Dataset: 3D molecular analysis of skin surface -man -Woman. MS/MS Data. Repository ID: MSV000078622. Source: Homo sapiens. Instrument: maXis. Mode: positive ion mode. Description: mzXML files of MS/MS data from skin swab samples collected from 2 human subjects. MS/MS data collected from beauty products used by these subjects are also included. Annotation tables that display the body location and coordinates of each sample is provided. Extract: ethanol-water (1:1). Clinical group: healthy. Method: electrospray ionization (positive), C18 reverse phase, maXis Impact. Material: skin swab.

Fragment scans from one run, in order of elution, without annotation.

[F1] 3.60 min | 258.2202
strong (>30%): 135.0248 215.0250 225.1174 235.1787 256.2695 163.1618 131.0041 190.9317 241.1425 251.0157 242.2996 238.3018
medium (5-30%): 219.0118 256.1620

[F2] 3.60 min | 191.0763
strong (>30%): 149.9684 89.9775 171.0638 128.1027 143.0939 175.0006 178.0224 166.9840 152.9412 121.9863 146.0151 148.9707 150.9665 114.9585

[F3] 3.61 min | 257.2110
strong (>30%): 236.1349 225.0428 240.1238 255.2582 143.1106 195.1007 214.1010 178.0463 136.9648 120.8569 223.1333 246.1620 255.1660 239.1565

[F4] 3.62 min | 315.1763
strong (>30%): 288.1259 272.0190 200.1078 259.1293 271.1729 299.2497 294.0844 255.0675 127.0778 243.1708 313.2025 290.0782 264.1538 276.9246

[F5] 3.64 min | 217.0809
strong (>30%): 173.1235 174.9960 215.0892 160.9327 151.0619 123.0390 157.0486 128.9985 164.7927 215.1797 208.1449 215.1272 116.9147
medium (5-30%): 213.9380

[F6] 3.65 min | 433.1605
strong (>30%): 307.1705 361.1798 349.1763 107.0525 173.0556
medium (5-30%): 122.0742 147.0855 203.0690 167.0691 119.9204 319.1684 213.1240 431.2607 132.0586

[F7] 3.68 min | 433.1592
strong (>30%): 179.1449 349.1314 349.1872 361.1766 151.1134 394.1089 131.0549 187.1018 213.1211 221.7831 161.0919 195.1176 265.1156 107.0538

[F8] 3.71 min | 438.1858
strong (>30%): 436.2442 323.8354 275.0602 408.2458 133.0876 376.0801 435.2805 232.1340 403.1674 410.8997 253.0978 359.2050 96.9853 221.1315

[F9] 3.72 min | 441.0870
strong (>30%): 133.0900 177.1156 265.1510 188.1019 355.9612 422.2474 219.0767 164.0986 314.0695 429.1699 291.1571 145.0909 194.8257 156.9714

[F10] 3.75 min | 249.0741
strong (>30%): 128.9330 227.0985 207.1270 107.0538 195.0286 121.1021 142.0201 158.9968 177.0680 135.0042 226.9036 109.1038 189.1104 96.9637

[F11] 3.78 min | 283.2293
strong (>30%): 178.9478 223.2466 154.0903 263.2397 267.2324 95.8715 107.0512 165.1328 150.0707 162.0531 223.1366 255.1282 177.0999 189.1269

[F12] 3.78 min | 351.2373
strong (>30%): 324.1437 332.2658 349.1968 265.1740 237.2097 349.1713 209.0792 253.1455 333.2024 238.0441 251.0822 186.0499 328.0570 345.7116

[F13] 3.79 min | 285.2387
strong (>30%): 283.1601 268.2678 173.1524 153.8877 221.0576 265.2095 237.0472 243.2393 245.0115 172.0257 142.0035 108.0526 155.1418 267.1802

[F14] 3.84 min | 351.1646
strong (>30%): 349.1954
medium (5-30%): 259.0752 167.0742 205.1016 327.9669 137.1374 331.1858 205.1215 295.0787 310.9003 256.0858 331.2328 303.1041 283.0282

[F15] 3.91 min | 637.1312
strong (>30%): 358.0070 337.1079 433.0585 623.3723 536.9399 609.6758 119.0612 531.1135 417.1521 323.1808 578.1989 387.0538 311.1496 344.1632

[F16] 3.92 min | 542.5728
strong (>30%): 540.7879 414.1053 504.6549 535.6324 125.1361 498.5057 527.0900 172.0963 337.1847 539.8998 526.2862 535.3042 540.9390 483.1845

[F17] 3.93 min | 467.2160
strong (>30%): 465.2394 359.2318 295.1815 311.2268 409.1635 363.0361 465.1332 424.1065 325.0258 358.3083 423.1113
medium (5-30%): 267.1057 172.0859 390.0035

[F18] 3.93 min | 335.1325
strong (>30%): 137.0612 242.9740 296.0743 333.2072 298.7064 226.2178 324.2189 221.1287 162.0506 228.9707 233.1723 296.1907 173.0923 143.1060

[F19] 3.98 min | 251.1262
strong (>30%): 234.1516 251.1243 193.0881 191.1408 206.0887 177.0177 216.1354 185.0468 215.1389 131.0042 193.9989 118.0039 249.1474 193.9684

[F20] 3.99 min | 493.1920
strong (>30%): 491.2593 478.7064 464.0389 487.0498 469.1584 469.6671 475.2487 263.1427 265.1414 459.2800 465.5233 340.0662 166.9121 340.1322

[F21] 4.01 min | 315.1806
strong (>30%): 264.0799 176.1796 255.0616 133.0645 313.1993 313.2132 193.9935 264.7433 116.9364 134.9996 201.1651 307.9286 225.0342
medium (5-30%): 201.9561

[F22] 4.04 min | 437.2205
strong (>30%): 358.3574 367.1961 379.1782 191.0806 394.2634 435.2708 202.0581 399.2260 392.2271 435.2069 209.0132 265.9460 221.0519 262.1369

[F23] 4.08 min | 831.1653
strong (>30%): 219.0636 232.0676 410.2751 440.0268 456.7847 405.7291 615.3937 175.0351 385.9348 333.0463 392.1126 410.2147 738.6056 829.4017

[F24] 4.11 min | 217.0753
strong (>30%): 215.0932 93.9870 157.1035 174.9901 192.9802 135.0064 168.0581 201.0745 146.9979 181.0488 193.1240

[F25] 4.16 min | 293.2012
strong (>30%): 160.1343 161.1367 142.1293 291.1574 209.0648 97.0677 120.9971 127.1094
medium (5-30%): 187.0229 231.0535 221.9314 278.2114 234.0970 161.0743

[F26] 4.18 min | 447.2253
strong (>30%): 433.2064 155.1197 444.6559 390.1096 191.0778 259.0657 187.0965 244.0254 312.2915 364.2087 130.0450 333.2171 357.0514 307.0319

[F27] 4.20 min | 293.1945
strong (>30%): 243.9756 287.0970 160.1361 100.0765 140.1082 271.1832 233.1359 130.1402 161.1407 275.1100 142.1246 109.1039 244.9152 273.2154

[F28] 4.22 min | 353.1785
strong (>30%): 290.1499 312.0384 222.1035 135.0852 202.9047 336.1404 307.1888 259.2067 309.0996 175.9394 351.2143 295.2978 167.1104 179.8168

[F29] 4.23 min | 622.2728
strong (>30%): 221.1393 619.7458 441.2593 339.1865 581.2222 619.3679 199.1297 109.0686 535.0787 603.4614 620.3107 606.2020 616.1939 353.2300

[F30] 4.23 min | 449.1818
strong (>30%): 447.2360 241.0935 359.9526 307.1923 447.3011 362.6761 377.1968 397.1649 447.2734 152.0421 293.1473 209.1225 266.8879 355.1888

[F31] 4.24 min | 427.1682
strong (>30%): 425.2542 387.1869 361.1050 356.0706 302.9692 375.1666 361.1580 373.2226 205.9718 367.1693 369.0057 300.0908 347.2008 368.8719

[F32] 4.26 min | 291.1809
strong (>30%): 160.1359 289.1381 137.9006 207.0614
medium (5-30%): 273.2183 203.0521 155.8939 282.1987 122.0303 140.1059 141.0213 114.0963 229.1093 158.1230

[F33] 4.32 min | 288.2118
strong (>30%): 252.2317 134.1153 286.1432 286.0826 261.1096 160.1353 180.1101 184.1356 206.0972 135.0780
medium (5-30%): 270.2463 140.1080 230.1342 269.2169

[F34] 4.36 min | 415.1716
strong (>30%): 413.3643 379.2127 221.9669 267.1055 171.1034 194.0655 153.0939 191.0749 399.1977 413.2573 191.1134 387.1475 413.2874 227.1315

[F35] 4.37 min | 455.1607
strong (>30%): 194.0600 236.9707 174.0308 165.0919 350.1211 453.2782 452.2372 383.1679 105.0742 267.8508 310.0341 208.0962 439.2630 239.0799

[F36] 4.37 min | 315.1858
strong (>30%): 276.9713 230.9926 199.1689 149.0604 254.1787 287.1374 217.1079 219.9111 237.2220 288.1735
medium (5-30%): 139.0901

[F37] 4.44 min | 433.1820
strong (>30%): 415.2290 227.1252 397.2099 431.2776 132.0219 395.1719 245.1404 122.9485 97.1048 336.2091 415.1824 93.0767 411.1739 227.0623

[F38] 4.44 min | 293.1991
strong (>30%): 160.1345 273.2106 207.0553 138.0943 291.1060 123.0809 144.0883
medium (5-30%): 236.1624 277.2227 161.1372 201.0039 173.0894 204.0710 160.0604

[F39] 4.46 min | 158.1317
strong (>30%): 123.8394 102.0931 110.0767 141.0944 128.9556 106.9961 111.0475
medium (5-30%): 146.0826

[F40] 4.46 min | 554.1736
strong (>30%): 549.3777 395.0891 552.3395 241.1272 125.0937 375.4552 262.1204 427.1605 190.1243 267.1151 551.4077 551.3384 520.9078 377.2001

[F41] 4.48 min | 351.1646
strong (>30%): 349.2007 349.1754 235.1301 308.2741 333.1659 305.1689 261.9175 160.1315 261.9497 135.0042 142.1245 289.8853 137.0907 212.0591

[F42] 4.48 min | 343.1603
strong (>30%): 273.0574 251.0002 249.2283 301.0807 297.0749 158.9723 99.0459 83.0640 341.2599 218.8883 295.1333 298.9368

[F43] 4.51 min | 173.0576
strong (>30%): 171.1785 163.9738 159.0953 158.0078 171.0327 110.0621

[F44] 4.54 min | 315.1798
strong (>30%): 257.0048 267.1444 257.1888 235.1179 165.0228 271.0912 313.2284 277.1898 282.0848 306.3659 121.1043 217.1078 267.9875 295.1846

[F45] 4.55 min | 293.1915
strong (>30%): 160.1352 142.1175
medium (5-30%): 191.0475 274.2155 233.1572 183.0304 291.1526 145.0503 291.2349 212.9789 135.0066 139.1489 161.1400 126.1287

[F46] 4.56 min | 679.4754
strong (>30%): 677.2333 343.1855 672.3845 606.0794 676.5862 309.1940 650.2319 177.1159 660.7016 674.9308 398.3714 597.7894 191.0888 265.1028

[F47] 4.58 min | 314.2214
strong (>30%): 247.0157 274.0056 102.0972 298.2597 231.8525 232.1344 293.7439 250.1311 275.1597 170.0688 249.1564 279.0154 149.0560 257.9556

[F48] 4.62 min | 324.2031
strong (>30%): 267.2726 285.2810 267.1089 103.0767 204.0855 254.1122 153.1285 305.1378 262.9847 135.1222 264.1251 227.0626 267.1576 275.8498

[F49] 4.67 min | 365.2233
strong (>30%): 147.0585 126.0550 207.1131 105.0743 241.9751 240.2448 152.1085 345.1351 270.9705 262.2129 227.0509 159.9853 307.2728 245.1241

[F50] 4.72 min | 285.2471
strong (>30%): 240.2310 149.1413 228.1438 146.1792 188.2417 148.1272 191.1083 224.9480 247.2600 134.9236 135.1201 199.1665 117.0765 225.1390

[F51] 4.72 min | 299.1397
strong (>30%): 258.2532 257.2493 240.2357 154.1277 151.0110 283.1527 297.2677 241.2329 295.9037 239.0804 281.2406
medium (5-30%): 242.0155 204.1143 221.2238

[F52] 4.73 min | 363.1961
strong (>30%): 83.0334 262.2274 361.2152 346.1823 242.9855 302.9315 283.1226 146.0637 273.0712 162.9184 177.0711 298.9169 244.9934 163.0150

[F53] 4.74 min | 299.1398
strong (>30%): 227.1411 272.0660 275.2640 124.0790 132.0544 243.1128 239.8935 241.0120 247.0536 257.2505 168.0922 240.2450 265.2103 101.9547

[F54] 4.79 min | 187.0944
strong (>30%): 156.0730 110.9765 126.9660 145.1080 142.9730 163.9385 157.9806 148.9323
medium (5-30%): 158.9325

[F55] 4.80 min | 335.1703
strong (>30%): 234.0760 333.1881 255.9939 207.1246 107.9701 118.0777 171.9973 315.0020 295.1989 123.1188 264.8699
medium (5-30%): 332.2882 299.1026

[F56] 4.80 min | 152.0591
strong (>30%): 107.0355 105.0356 98.9927 113.0509 138.0222 141.0758 106.9943 110.9786 150.1271

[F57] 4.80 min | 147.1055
strong (>30%): 129.1164 132.0765 126.0528 121.9689 94.9368 111.1021 128.9830 131.9628
medium (5-30%): 109.1311

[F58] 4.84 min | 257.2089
strong (>30%): 163.0810 239.1757 140.0024 197.0462 218.9270 141.9279 195.0345 219.1361 168.9937 167.9502
medium (5-30%): 161.1250

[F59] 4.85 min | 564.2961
strong (>30%): 203.1402 540.7931 372.9616 123.0415 505.3083 448.9425 400.1572 421.0716 421.2635 217.0848 558.8976 293.1884 562.1815 267.0865

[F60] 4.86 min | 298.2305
strong (>30%): 257.2491 280.2600
medium (5-30%): 250.2497 134.0997 179.0874 167.0747 239.2314 281.2908 204.1599 211.1306 281.2653 275.2625 217.0762 211.9410

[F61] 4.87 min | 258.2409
strong (>30%): 125.0452 123.0814 196.9766 233.9728 111.1192 192.1028 119.0897 150.9231 201.1853 210.1082 159.1384 239.0806 255.1766 198.8691

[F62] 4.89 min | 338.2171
strong (>30%): 128.8973 327.1647 299.2957 139.1046 245.0715 279.9341 255.2498 207.1736 228.0689 246.0726 144.1199 319.2975 273.1438 177.8533

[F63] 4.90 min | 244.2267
strong (>30%): 231.8742 98.9888 242.2697 210.0621 135.1202 210.1198 114.0965 228.1741 132.0842 161.9650 242.2108
medium (5-30%): 132.9868 207.1421 237.0817

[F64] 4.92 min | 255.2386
strong (>30%): 239.1851 131.0069 219.2129 195.0013 194.0688 75.0864 253.1651 237.2410 235.2101 237.2011 139.1186 253.2506 199.2396 113.1250

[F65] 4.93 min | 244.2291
strong (>30%): 168.9990 105.0745 192.1415 226.1316 171.1920 204.9711

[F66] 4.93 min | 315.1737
strong (>30%): 250.2480 281.2641 249.2323 173.8345 259.2137 233.1547 313.2030 254.0240 216.1712 315.1719 280.2592 211.8743 221.2181 97.0718

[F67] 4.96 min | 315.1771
strong (>30%): 301.7623 245.0840 280.2601 223.9316 313.2162 295.2403 315.1790 124.1478 149.0612 231.0084 231.8379 297.1548 295.2164 276.0919

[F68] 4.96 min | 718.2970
strong (>30%): 661.9418 254.1002 335.2225 685.8956 715.8919 674.8705 281.9956 541.2892 389.2258 552.2427 619.9901 295.1754 541.4744 692.7189

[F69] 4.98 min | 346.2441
strong (>30%): 227.2001 228.1982
medium (5-30%): 109.1084 245.2959 114.9974 280.2672 226.7365 317.1003 299.1443 327.3052 335.9151 231.9258 318.1607 268.1905

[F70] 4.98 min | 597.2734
strong (>30%): 594.3171 143.0041 577.3250 581.0557 239.0653 313.1615 311.2803 368.9722 537.9839 326.0499 457.8329 308.1878 534.6473 543.2169

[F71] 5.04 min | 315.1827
strong (>30%): 123.1234 227.2762 251.1965 277.0384 135.0069 201.1853 227.9877 255.1416
medium (5-30%): 298.0954 298.2741 199.9285 155.1077 279.2354 286.0366

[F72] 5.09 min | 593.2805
strong (>30%): 249.8830 155.1101 470.9029 539.2168 496.3044 533.1711 225.1481 429.1219 415.8128 307.1720 372.1823 549.6547 549.9673 268.9567

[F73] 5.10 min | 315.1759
strong (>30%): 288.0831 216.0103 260.1307 247.8832 151.1554 298.2878 312.8515 282.2796 105.0724 295.1752 271.1084 313.2001 313.1508 310.9221

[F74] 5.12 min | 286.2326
strong (>30%): 268.2631 269.2655
medium (5-30%): 135.1225 131.8303 146.1046 234.1127 269.8483 150.9768 110.1083 230.1651 200.0353 210.9917 215.0462 266.1508

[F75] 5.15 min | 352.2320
strong (>30%): 159.9401 268.1283 212.9705 113.9562 317.2027 213.9910 335.1128 261.1811 311.8841 217.0849 135.0022 219.1774 350.2299

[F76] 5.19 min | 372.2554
strong (>30%): 253.2168 328.1949 238.0846 276.2208 349.1620 188.8620 266.0211 109.8516 295.1068 239.9583 254.0185 123.0858 254.2241 363.1885

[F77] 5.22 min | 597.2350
strong (>30%): 595.3500 135.0068 155.8941 394.1967 571.0110 231.0959 425.2144 267.1158 370.9047 183.1003 459.1277 343.9717 501.3263 578.1614

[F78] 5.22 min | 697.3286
strong (>30%): 409.1711 271.1770 133.9176 570.1697 522.1498 217.1464 637.4430 671.0445 535.3280 554.0345 412.9405 423.8490 593.2206 312.0950

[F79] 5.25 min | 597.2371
strong (>30%): 595.2869 358.8098 244.8656 123.0879 567.3077 577.3575 297.0994 498.2786 467.5057 335.2110 135.0067 217.1434 308.2607 376.1736

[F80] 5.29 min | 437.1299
strong (>30%): 367.0327 373.9503 348.7346 238.9605 105.0704 140.9672 378.9735 381.1849 389.8981 390.9991 434.8544 424.7428 251.9666 377.9012

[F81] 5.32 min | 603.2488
strong (>30%): 585.3267 415.2298 397.2232 586.3304 567.3112 227.1355 501.0904 549.3001
medium (5-30%): 453.1740 453.9067 499.1234 261.1202 401.2052 213.1090

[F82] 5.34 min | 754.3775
strong (>30%): 437.1901 438.1914
medium (5-30%): 751.3970 616.6038 323.1379 378.0784 416.8879 287.9744 511.8104 492.8691 437.0920 323.2595 421.6798 450.2628

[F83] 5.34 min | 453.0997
strong (>30%): 153.0965 205.0105 307.1434 260.9525 346.9894 305.1552 340.2868 451.2641 395.0420 376.1655 413.1178 369.2504 369.1280 429.1910

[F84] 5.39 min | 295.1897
strong (>30%): 160.1331 293.2431 158.9652 257.2501 252.1118 255.9941 275.2261
medium (5-30%): 161.1379 118.9963 293.2027 251.2437 279.2152 222.9023 293.1682

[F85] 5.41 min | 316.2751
strong (>30%): 269.2604 269.1167 292.9283 314.3634 189.9905 198.2102 222.8787
medium (5-30%): 80.0988

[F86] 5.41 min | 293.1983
strong (>30%): 160.1360
medium (5-30%): 293.1976 160.0686 227.0782 153.1363 118.0735 128.1055 274.2170 247.1162 161.1354 150.0931

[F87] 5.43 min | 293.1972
strong (>30%): 160.1371 161.1336 160.0760 164.9542
medium (5-30%): 195.9110 227.0331 162.1345 162.9413 159.9879 253.0637 206.0521 235.9125 277.1044 150.9230

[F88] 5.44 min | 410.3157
strong (>30%): 407.2383 378.3383 341.2350 371.0273 285.9052 228.1168 337.1267 366.9297 274.9587 339.7442 377.3364 325.0658 228.0176 383.3986

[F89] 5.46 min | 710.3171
strong (>30%): 366.2869 708.3735 243.1435 283.1725 199.1635 407.6999 421.9499 473.2890 598.4663 698.4383 441.9872 575.1599 620.3408 553.2662

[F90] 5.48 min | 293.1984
strong (>30%): 160.1360 161.1371 291.2322 165.8932 231.9919 142.1246 149.1313 112.0817 141.1111 221.0282
medium (5-30%): 259.8671 273.2171 149.0196 170.0999

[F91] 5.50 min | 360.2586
strong (>30%): 218.1562 287.6978 255.2357 318.0040 177.9725 180.0091 323.2312 257.1924 201.1963 158.9651 123.1188 271.0688 358.7193 302.0661
